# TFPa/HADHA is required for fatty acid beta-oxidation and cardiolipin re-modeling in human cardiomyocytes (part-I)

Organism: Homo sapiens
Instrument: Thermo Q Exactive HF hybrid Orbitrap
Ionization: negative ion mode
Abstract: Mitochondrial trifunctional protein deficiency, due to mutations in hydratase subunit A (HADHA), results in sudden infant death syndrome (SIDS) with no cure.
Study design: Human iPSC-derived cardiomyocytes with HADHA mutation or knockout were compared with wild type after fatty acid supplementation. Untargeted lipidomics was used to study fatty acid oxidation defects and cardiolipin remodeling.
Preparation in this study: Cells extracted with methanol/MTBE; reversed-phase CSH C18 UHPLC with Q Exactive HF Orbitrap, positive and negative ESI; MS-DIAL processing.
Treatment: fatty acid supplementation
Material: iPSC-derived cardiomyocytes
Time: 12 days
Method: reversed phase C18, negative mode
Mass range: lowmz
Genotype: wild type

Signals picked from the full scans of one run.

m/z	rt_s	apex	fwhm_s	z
351.2517	200	2.1e5	3	-
236.0946	200	1.9e5	2	-
269.0883	200	1.9e5	4	-
258.2518	200	1.9e5	3	-
176.9485	200	1.8e5	2	-
404.3098	200	1.6e5	4	-
105.0433	200	1.5e5	2	-
235.8514	200	1.5e5	2	-
279.2329	200	1.4e5	17	-
672.4163	200	1.3e5	2	-
203.0568	200	1.2e5	2	-
337.2361	200	1.2e5	4	-
358.9949	200	1.2e5	4	-
921.3320	201	7.4e5	3	1
241.2169	201	2.2e5	6	1
208.3526	201	1.4e5	12	-
215.8962	201	1.4e5	12	-
492.3621	201	8.3e5	4	1
1043.3377	201	5.2e5	5	1
270.2076	201	3.2e5	1	-
114.9350	202	2.7e5	45	-
116.9712	202	2.3e5	13	-
102.9307	202	2.0e5	8	-
741.4730	202	1.4e5	2	-
815.4886	203	2.2e5	2	-
143.9903	203	1.5e5	12	-
136.8906	203	1.3e5	3	-
246.9811	204	1.5e5	14	-
212.1319	204	7.4e5	8	1
222.9363	204	1.3e5	4	-
791.4882	205	7.6e5	4	1
212.9262	205	2.2e5	3	-
211.2271	205	2.0e5	4	-
121.9428	206	1.3e5	14	-
116.9333	206	1.4e5	39	-
767.4879	206	1.0e6	2	1
394.2630	206	5.0e5	19	-
369.2408	206	4.2e5	18	-
461.3639	206	2.6e5	2	1
117.9275	206	2.1e5	11	-
212.0191	207	7.3e5	10	-
694.4672	207	4.3e5	2	1
680.4514	207	1.8e5	2	-
431.3378	208	1.5e5	2	-
409.3688	208	4.3e5	4	1
741.4727	209	3.6e5	4	1
136.8906	209	1.2e5	5	-
769.4940	209	1.2e5	2	-
361.3114	210	1.9e5	3	-
215.8999	210	1.3e5	4	-
397.3319	210	1.4e5	2	-
212.1290	210	7.1e5	9	-
401.3270	210	5.0e5	3	1
841.5043	210	2.4e5	3	1
211.2289	210	1.8e5	4	-
212.9251	210	1.7e5	4	-
387.3118	210	1.4e5	2	-
717.4724	211	1.3e5	3	-
243.9530	211	4.3e5	15	-
119.9458	211	3.6e5	15	-
116.9196	211	2.3e5	36	-
127.0001	212	9.9e5	17	1
459.3270	212	2.1e5	2	-
156.9800	212	4.7e5	65	-
423.3270	212	1.8e5	4	1
220.0197	212	1.3e5	14	-
635.4111	213	5.7e5	2	1
481.3306	213	1.9e5	15	-
395.2654	213	1.2e5	9	-
607.4222	213	2.7e5	3	1
117.9274	213	1.7e5	6	-
403.3429	213	1.5e5	2	-
583.3775	214	1.8e5	3	-
208.3509	214	1.4e5	9	-
505.3908	215	6.6e5	2	1
212.1338	215	5.4e5	6	-
443.2478	215	3.2e5	3	1
899.5065	215	1.4e5	3	1
742.5041	215	3.9e5	2	-
728.4890	215	1.3e5	2	-
211.2270	216	1.7e5	6	-
212.9268	216	1.9e5	3	-
212.1000	217	1.2e5	12	-
875.5069	217	8.6e5	2	1
843.5189	217	4.9e5	3	1
638.4202	217	2.7e5	3	-
893.4289	217	2.4e5	4	1
198.3758	217	1.9e5	2	-
396.3481	218	6.3e5	2	1
851.4622	218	4.4e5	2	1
109.0395	218	3.8e5	111	-
861.4910	218	2.6e5	2	1
420.3226	218	1.9e5	8	-
878.4800	218	1.9e5	3	1
815.4859	218	1.5e5	2	-
548.3786	218	1.2e5	3	-
212.0210	218	5.3e5	9	1
139.0059	219	3.4e5	9	-
276.8743	219	1.5e5	2	-
136.8905	219	8.2e5	4	-
